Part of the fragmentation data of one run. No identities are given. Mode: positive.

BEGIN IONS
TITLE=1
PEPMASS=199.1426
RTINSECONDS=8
54.9884 138
57.9327 208
74.0946 75
79.9546 75
84.0775 168
87.0516 168
97.0361 95
98.0537 208
98.9574 444
98.9694 459
113.9799 64
114.0240 80
115.0462 103
116.9438 269
129.0961 204
138.9665 177
139.9908 64
157.0910 849
157.9671 999
158.0050 513
180.9695 198
181.0088 65
END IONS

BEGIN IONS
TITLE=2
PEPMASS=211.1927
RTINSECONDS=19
88.1091 999
102.1206 27
127.0465 27
149.0524 29
END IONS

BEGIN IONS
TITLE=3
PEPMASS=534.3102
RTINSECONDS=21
89.0604 25
103.0379 17
133.0854 47
147.0663 15
175.0920 13
177.1135 24
221.1398 19
235.1146 15
439.1341 15
481.2475 14
485.1605 18
499.2777 22
516.1222 12
516.1606 14
516.2172 13
517.1403 25
517.1840 15
517.2177 47
517.2896 216
525.8118 14
525.8348 15
534.3160 999
END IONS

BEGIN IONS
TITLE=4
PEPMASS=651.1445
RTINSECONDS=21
135.0044 83
186.9933 86
268.9988 186
274.9651 94
284.9739 67
292.9631 105
299.0069 130
302.1237 67
344.9772 76
404.9770 102
405.0419 98
486.9772 125
487.0528 84
500.9980 78
514.9957 79
569.0159 160
569.3151 999
590.9993 125
591.2913 744
633.2547 99
634.2479 71
651.1527 201
END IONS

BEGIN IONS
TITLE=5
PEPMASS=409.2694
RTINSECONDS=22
134.0590 6
152.0700 86
178.0854 53
186.9952 7
192.1012 25
217.1325 16
235.1432 102
244.9532 15
268.9970 11
288.0228 6
326.1939 80
349.0213 5
352.2114 33
366.2267 9
409.2690 999
END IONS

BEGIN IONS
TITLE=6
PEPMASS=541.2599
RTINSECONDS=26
155.1104 20
215.1243 115
220.1744 44
261.1073 379
267.1541 20
269.1385 141
284.0531 20
285.1107 139
295.0941 27
295.1191 27
295.1373 21
303.1210 181
313.1470 28
337.0829 29
358.2497 30
409.1607 65
481.0989 26
483.1117 66
488.3376 44
506.3570 36
524.1986 18
541.2596 999
END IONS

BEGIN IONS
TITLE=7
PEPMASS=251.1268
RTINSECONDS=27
59.0521 60
105.0684 41
109.0591 24
117.0869 34
121.0297 25
123.0833 25
135.0440 67
139.0384 141
145.1045 76
149.0234 216
153.0527 97
167.1349 37
187.1471 24
191.1050 51
191.1423 24
205.0886 33
209.1161 999
210.1228 66
233.1163 52
233.1515 52
234.1130 70
251.1250 945
END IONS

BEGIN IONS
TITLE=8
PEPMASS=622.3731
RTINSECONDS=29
203.1424 23
219.1740 999
387.1777 110
622.3725 927
END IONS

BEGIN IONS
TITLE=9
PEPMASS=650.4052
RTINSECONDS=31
119.0853 54
203.1415 26
219.1744 807
387.1787 54
404.2065 31
415.2098 182
650.4045 999
END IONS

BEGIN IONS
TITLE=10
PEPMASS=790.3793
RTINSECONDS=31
105.0709 53
121.0658 28
267.1227 78
281.1031 28
387.1806 999
404.2066 574
790.3824 217
END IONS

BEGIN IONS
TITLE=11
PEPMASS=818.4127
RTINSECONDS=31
105.0701 20
119.0857 111
135.0797 31
267.1232 25
281.1384 61
387.1805 305
404.2074 165
415.2118 999
432.2387 463
818.4116 267
END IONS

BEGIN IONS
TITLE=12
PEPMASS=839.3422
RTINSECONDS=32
425.1353 311
437.1931 35
453.1669 999
839.3403 175
END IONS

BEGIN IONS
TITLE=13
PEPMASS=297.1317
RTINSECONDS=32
79.0574 57
101.1094 54
105.0684 128
107.0875 33
109.0672 22
121.1034 23
123.0840 47
130.0782 24
133.0659 999
196.1498 75
202.0907 30
210.1552 108
214.1555 117
255.1455 68
261.1925 52
279.1234 191
279.1742 107
279.1973 53
279.2268 86
280.1966 143
280.2247 54
297.1291 518
END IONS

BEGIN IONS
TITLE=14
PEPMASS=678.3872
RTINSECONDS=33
119.0871 169
135.0813 88
247.1525 60
264.1657 30
264.1845 44
264.2116 21
281.1390 49
281.1521 20
397.2029 41
415.2110 999
417.2224 21
432.2384 529
437.1917 94
438.1975 69
536.1531 54
618.1828 56
678.3817 112
END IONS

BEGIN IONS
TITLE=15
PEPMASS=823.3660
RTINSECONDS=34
409.1621 252
437.1935 999
823.3636 242
END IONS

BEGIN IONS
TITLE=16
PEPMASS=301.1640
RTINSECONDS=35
55.0212 186
113.0606 999
147.0182 30
168.0843 26
173.1327 27
180.9791 443
188.9972 37
211.0784 36
214.1530 90
227.1117 78
238.1863 44
241.0320 38
241.0969 63
244.9970 68
245.0553 26
255.1124 182
266.1829 27
266.2269 42
284.1877 104
284.1993 28
284.2242 48
301.1638 194
END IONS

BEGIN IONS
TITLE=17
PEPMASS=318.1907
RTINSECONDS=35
55.0217 176
113.0613 999
301.1662 299
318.1928 280
END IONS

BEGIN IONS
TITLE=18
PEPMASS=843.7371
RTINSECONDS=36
119.0929 36
281.1487 56
415.1952 113
415.2129 304
416.2013 293
416.2239 113
428.2369 137
428.3099 69
428.3610 103
429.2614 372
429.2928 286
429.3057 69
432.2433 172
433.2338 356
437.1919 999
453.1502 106
453.1689 141
461.2648 142
END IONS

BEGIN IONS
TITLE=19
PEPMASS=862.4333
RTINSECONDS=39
119.0853 93
133.0653 35
135.0799 28
279.1229 27
281.1393 57
297.1335 176
413.1909 26
415.2107 999
416.2165 37
417.2216 25
430.2330 32
431.2059 237
432.2365 427
447.2635 24
448.2323 169
448.3057 22
862.4231 395
END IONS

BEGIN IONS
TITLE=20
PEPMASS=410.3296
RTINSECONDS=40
149.1311 27
161.1328 22
175.1476 24
195.1363 30
203.1794 23
215.1800 42
221.1521 38
247.1731 31
321.2571 50
339.2710 70
357.2777 999
375.2876 152
393.3095 41
410.3277 339
END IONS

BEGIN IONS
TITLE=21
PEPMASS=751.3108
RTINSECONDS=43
337.1047 262
437.1914 999
751.3095 144
END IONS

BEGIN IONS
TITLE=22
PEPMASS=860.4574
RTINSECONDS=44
119.0867 80
133.1019 45
281.1374 45
411.1816 22
415.2101 322
429.2262 999
432.2368 139
437.1961 37
446.2544 532
473.2638 29
474.2722 76
860.4543 215
END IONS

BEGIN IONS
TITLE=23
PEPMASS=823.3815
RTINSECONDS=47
409.1736 187
437.1930 999
823.3770 422
END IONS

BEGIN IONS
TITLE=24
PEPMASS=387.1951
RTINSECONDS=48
83.0492 59
105.0711 24
145.0988 19
175.0149 304
176.0145 20
184.1220 27
227.0481 44
228.0517 20
229.1009 29
231.0758 54
257.0512 34
258.0593 68
275.0662 144
313.1201 118
314.1254 482
327.0638 27
327.0859 20
331.1292 807
369.1769 25
369.1984 29
370.1862 751
387.1927 999
END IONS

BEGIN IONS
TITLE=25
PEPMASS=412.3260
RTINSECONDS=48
57.0755 24
59.0651 50
71.0909 127
88.1140 199
89.0608 87
100.1144 97
119.0888 35
120.0851 47
133.0867 220
177.1144 115
223.1283 48
239.1486 50
283.1716 404
325.2899 117
358.3034 41
370.2107 21
377.3023 63
377.3242 63
394.2994 150
395.2964 966
412.3283 999
END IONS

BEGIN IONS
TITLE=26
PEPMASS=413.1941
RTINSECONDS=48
55.0590 26
69.0381 22
105.0690 67
111.0479 43
115.0490 28
119.0871 74
129.0563 62
133.0651 999
135.0790 65
151.0699 32
167.1163 29
199.1127 37
245.1101 52
261.1024 24
263.1264 250
279.1233 708
326.2403 20
377.3147 29
395.1887 149
395.3216 22
396.3165 52
413.1968 865
END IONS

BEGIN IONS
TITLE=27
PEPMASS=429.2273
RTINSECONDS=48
59.0641 24
79.0558 24
83.0499 23
117.0753 21
119.0865 491
129.0529 16
131.0834 35
133.0685 29
133.1025 392
135.0816 58
147.0803 17
149.0910 31
175.0197 19
227.0416 60
257.0591 35
281.1423 18
309.1477 19
309.1793 25
313.1226 253
369.1824 365
393.3331 64
429.2230 999
END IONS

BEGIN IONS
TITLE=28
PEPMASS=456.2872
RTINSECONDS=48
59.0636 120
60.0660 21
88.1131 999
119.0833 25
133.0628 22
133.0856 52
156.1351 52
167.1028 38
289.2245 44
327.2072 38
344.9438 45
351.2691 24
357.3089 40
361.3126 46
375.3226 98
385.3086 83
393.3277 68
397.2083 26
403.3211 274
421.3274 335
439.2874 41
439.3356 517
END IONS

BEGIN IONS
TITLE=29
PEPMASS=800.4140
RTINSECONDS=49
119.0853 93
135.0802 34
281.1406 63
313.1199 140
369.1821 587
386.2089 285
415.2104 999
432.2376 240
800.4100 210
END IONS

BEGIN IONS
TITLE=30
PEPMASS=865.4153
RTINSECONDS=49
437.1921 219
451.2076 999
453.1654 29
865.4060 313
END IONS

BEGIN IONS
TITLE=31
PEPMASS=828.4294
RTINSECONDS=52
119.0859 150
263.1285 139
397.2009 983
414.2285 999
415.2115 286
432.2389 90
437.1932 46
438.2017 29
460.2689 133
828.4361 283
END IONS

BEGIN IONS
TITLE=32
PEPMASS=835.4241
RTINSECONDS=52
287.1480 27
420.2063 39
421.1646 23
421.2187 999
437.1942 455
835.4159 570
END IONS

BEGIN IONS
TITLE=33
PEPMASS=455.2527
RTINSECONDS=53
59.0638 203
88.1180 6
119.0869 18
120.0952 15
240.1491 6
318.0902 11
335.1903 9
384.3001 8
402.3218 13
420.3306 10
437.3302 7
438.2299 38
438.2893 10
438.3563 10
455.2540 999
END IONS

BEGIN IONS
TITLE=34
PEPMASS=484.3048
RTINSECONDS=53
88.1140 362
100.1136 36
133.0653 9
251.1301 13
389.3447 23
403.3566 68
413.3429 65
431.3539 119
449.3607 101
467.3711 97
484.3066 999
END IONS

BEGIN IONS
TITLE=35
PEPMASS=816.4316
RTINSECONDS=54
119.0867 100
133.0662 125
135.0813 29
251.1288 456
281.1390 63
367.1886 28
385.2012 368
402.2269 226
415.2120 999
432.2409 260
457.2636 28
474.2801 29
816.4293 235
END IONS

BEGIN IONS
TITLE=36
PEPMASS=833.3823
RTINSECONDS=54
419.1835 999
421.2168 23
435.1824 26
437.1939 361
833.3908 337
END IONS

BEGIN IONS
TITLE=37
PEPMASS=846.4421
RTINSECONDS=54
119.0867 86
135.0811 22
281.1394 84
415.2112 999
432.2373 299
846.4396 163
END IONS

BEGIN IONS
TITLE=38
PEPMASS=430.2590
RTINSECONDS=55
88.1133 306
105.0717 24
119.0855 33
133.0648 904
251.1279 874
263.1272 29
279.1242 91
367.1876 22
385.2010 155
395.1837 29
413.1968 180
430.2597 999
END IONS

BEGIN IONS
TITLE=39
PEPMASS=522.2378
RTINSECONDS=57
260.9911 50
337.0253 105
393.0871 422
437.1975 28
449.1500 999
505.2172 140
522.2426 227
END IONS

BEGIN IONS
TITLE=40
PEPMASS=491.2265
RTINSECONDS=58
59.0643 120
286.2522 17
291.1685 17
311.1870 51
350.1671 18
357.2944 19
371.2015 43
385.0911 39
408.1779 20
408.2178 20
409.1838 17
431.2264 50
432.2022 46
432.2249 42
432.2434 27
437.3277 36
437.3521 15
455.3410 107
473.3513 18
473.3632 18
473.3781 39
491.2318 999
END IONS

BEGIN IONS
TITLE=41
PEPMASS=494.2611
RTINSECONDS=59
86.0974 29
88.1118 35
125.0021 27
184.0732 999
336.1272 29
450.1588 24
476.3075 24
476.3217 62
477.3571 27
END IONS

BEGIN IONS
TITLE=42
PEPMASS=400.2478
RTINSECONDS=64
88.1135 999
120.0915 29
133.0643 110
187.1099 30
233.1158 140
249.1122 32
337.1833 77
383.1846 34
400.2495 482
END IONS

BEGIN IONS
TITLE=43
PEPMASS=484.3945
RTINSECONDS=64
88.1135 417
133.0845 77
177.1098 48
229.2160 39
273.2309 38
287.2405 40
291.2335 56
315.2654 54
319.2329 51
327.2004 234
365.1395 56
385.3436 64
389.3353 36
389.3603 42
403.3578 328
413.3403 324
421.3589 85
421.3836 37
424.1796 93
431.3548 671
449.3667 596
467.3689 999
END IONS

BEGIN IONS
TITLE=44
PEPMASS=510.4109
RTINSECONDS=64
223.1612 64
244.2632 117
279.2345 81
305.2454 56
319.2713 96
340.2626 74
341.2495 64
343.2694 179
359.2919 129
365.2658 72
381.2599 58
415.3413 66
415.3574 66
421.3483 154
429.3779 256
439.3541 431
447.3412 68
457.3411 79
457.3700 648
475.3776 914
493.2205 72
493.3868 999
END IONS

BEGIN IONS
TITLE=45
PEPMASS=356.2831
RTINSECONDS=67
88.1134 999
89.1164 393
90.1191 98
128.0573 33
129.0685 73
133.1004 36
145.1023 54
157.1110 42
189.1237 40
227.0483 328
227.1288 92
255.1306 56
283.1105 547
293.1859 53
311.1969 37
321.2408 113
321.2818 37
339.1753 465
339.2145 77
339.2483 144
339.2865 57
356.2818 852
END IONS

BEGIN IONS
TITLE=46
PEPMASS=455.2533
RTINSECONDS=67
59.0628 433
119.0849 13
337.2008 11
391.3573 17
395.2121 12
397.2152 12
438.3534 74
455.2517 999
END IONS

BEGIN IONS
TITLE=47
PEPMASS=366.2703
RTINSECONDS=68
83.0858 23
88.0761 26
88.1133 999
98.9841 62
100.1123 177
211.1078 27
267.1720 71
279.0905 102
349.2802 33
366.2741 570
END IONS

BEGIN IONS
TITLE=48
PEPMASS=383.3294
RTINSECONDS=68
59.0668 78
88.1133 49
116.1354 38
117.1029 38
133.0637 199
159.0800 28
159.1113 44
187.1071 72
201.0870 37
218.9403 49
231.1029 207
233.1144 27
249.1118 175
251.1219 56
281.2280 29
301.1393 582
308.2581 31
325.2800 75
347.3066 57
348.2971 53
365.3098 67
383.3328 999
END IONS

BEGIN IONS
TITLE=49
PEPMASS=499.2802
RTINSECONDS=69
59.0633 156
102.1322 68
103.0859 90
233.0980 59
339.1095 36
361.2437 18
439.2019 142
499.2805 999
END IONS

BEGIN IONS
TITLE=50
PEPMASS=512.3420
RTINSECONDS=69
104.1088 132
124.9972 119
133.0875 130
177.1108 133
184.0723 999
195.1186 74
243.2083 83
284.1968 90
327.2010 757
355.2504 100
363.2810 223
365.1350 102
409.2900 162
441.3784 583
459.3844 428
467.3698 294
468.3585 817
477.3934 690
494.3071 148
494.3209 438
495.3824 237
495.4229 89
END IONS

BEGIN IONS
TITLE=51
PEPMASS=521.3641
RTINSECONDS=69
86.0965 21
104.1061 23
124.9991 41
184.0726 999
185.0757 276
503.3322 123
END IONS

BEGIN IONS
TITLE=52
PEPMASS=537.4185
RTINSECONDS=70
105.0700 77
271.1835 87
278.2176 89
279.1191 118
279.2362 59
337.0230 76
345.2706 66
389.3401 177
389.3544 81
391.3466 70
394.0875 123
407.2823 60
449.1615 62
450.1469 131
465.3539 178
484.3796 156
501.3935 396
502.3994 407
519.4041 706
520.2393 665
520.4184 74
537.4112 999
END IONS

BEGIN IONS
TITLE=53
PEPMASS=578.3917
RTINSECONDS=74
184.0738 156
502.3280 76
520.3412 999
578.3949 128
END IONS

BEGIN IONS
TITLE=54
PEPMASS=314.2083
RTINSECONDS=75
91.0538 40
117.0717 25
119.0860 999
149.0229 27
150.0255 23
161.0965 22
191.1047 20
235.1466 35
249.1635 115
261.1613 51
279.1751 155
279.2317 32
297.2453 54
END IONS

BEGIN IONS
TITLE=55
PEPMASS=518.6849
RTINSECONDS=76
88.1135 790
102.1283 56
104.1045 342
119.0837 183
124.9982 250
184.0753 265
319.1841 299
369.2826 107
404.2990 112
427.2017 115
455.1848 595
455.2041 357
456.1822 835
464.3478 361
476.3051 244
483.3604 245
500.3706 999
501.4028 437
END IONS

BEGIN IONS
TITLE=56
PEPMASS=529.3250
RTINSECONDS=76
59.0656 149
119.0852 35
151.1104 6
241.1967 14
282.1382 15
388.2784 44
388.2926 76
409.1607 28
434.3626 19
458.3877 30
469.1720 152
476.3667 70
494.3929 143
511.2762 21
512.3906 21
512.4117 40
529.3215 999
END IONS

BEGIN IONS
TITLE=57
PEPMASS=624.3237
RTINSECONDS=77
104.1069 52
146.9820 24
461.2038 290
473.3480 33
483.2478 385
503.1893 229
507.2534 21
542.3245 999
564.2444 92
564.3066 201
589.4415 25
607.4579 35
624.3226 963
END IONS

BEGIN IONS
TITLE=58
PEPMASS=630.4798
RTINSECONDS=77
89.0600 17
133.0870 26
177.1112 31
184.0726 111
281.2522 9
459.2790 148
520.3496 15
558.2859 8
570.2968 10
572.3353 362
612.4152 11
613.4492 110
630.4761 999
END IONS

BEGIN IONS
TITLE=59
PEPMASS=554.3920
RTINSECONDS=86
184.0728 445
413.2686 46
478.3283 38
496.3401 999
519.4042 39
537.4150 30
554.3914 215
END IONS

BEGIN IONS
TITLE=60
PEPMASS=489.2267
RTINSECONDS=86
59.0633 242
105.0705 61
119.0504 31
119.0867 13
135.0846 10
249.1122 13
273.1846 48
321.2424 22
341.1272 53
375.1123 8
416.1924 17
416.2129 42
416.3752 8
418.3836 42
431.1820 60
472.2765 36
489.2290 999
END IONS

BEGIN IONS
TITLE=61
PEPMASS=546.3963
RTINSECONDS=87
86.0975 28
104.1074 141
124.9989 42
184.0730 999
258.1115 21
528.3438 382
529.3733 75
544.6164 20
END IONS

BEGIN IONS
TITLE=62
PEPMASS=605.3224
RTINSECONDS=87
59.0633 79
184.0731 41
185.0767 33
317.1735 17
520.3322 14
529.3594 24
546.3502 53
547.3596 408
564.1808 17
605.3221 999
END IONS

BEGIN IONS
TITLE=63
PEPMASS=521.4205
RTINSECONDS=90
104.1074 186
105.1116 60
124.9996 61
184.0729 999
185.0767 244
391.3566 74
405.3738 41
461.2549 79
462.2570 291
467.3828 46
485.3997 72
503.3321 442
503.4126 261
521.4172 952
END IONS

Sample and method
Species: Homo sapiens
Clinical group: scleroderma, low risk of PAH
Material: plasma
Treatment: peak exercise
Method: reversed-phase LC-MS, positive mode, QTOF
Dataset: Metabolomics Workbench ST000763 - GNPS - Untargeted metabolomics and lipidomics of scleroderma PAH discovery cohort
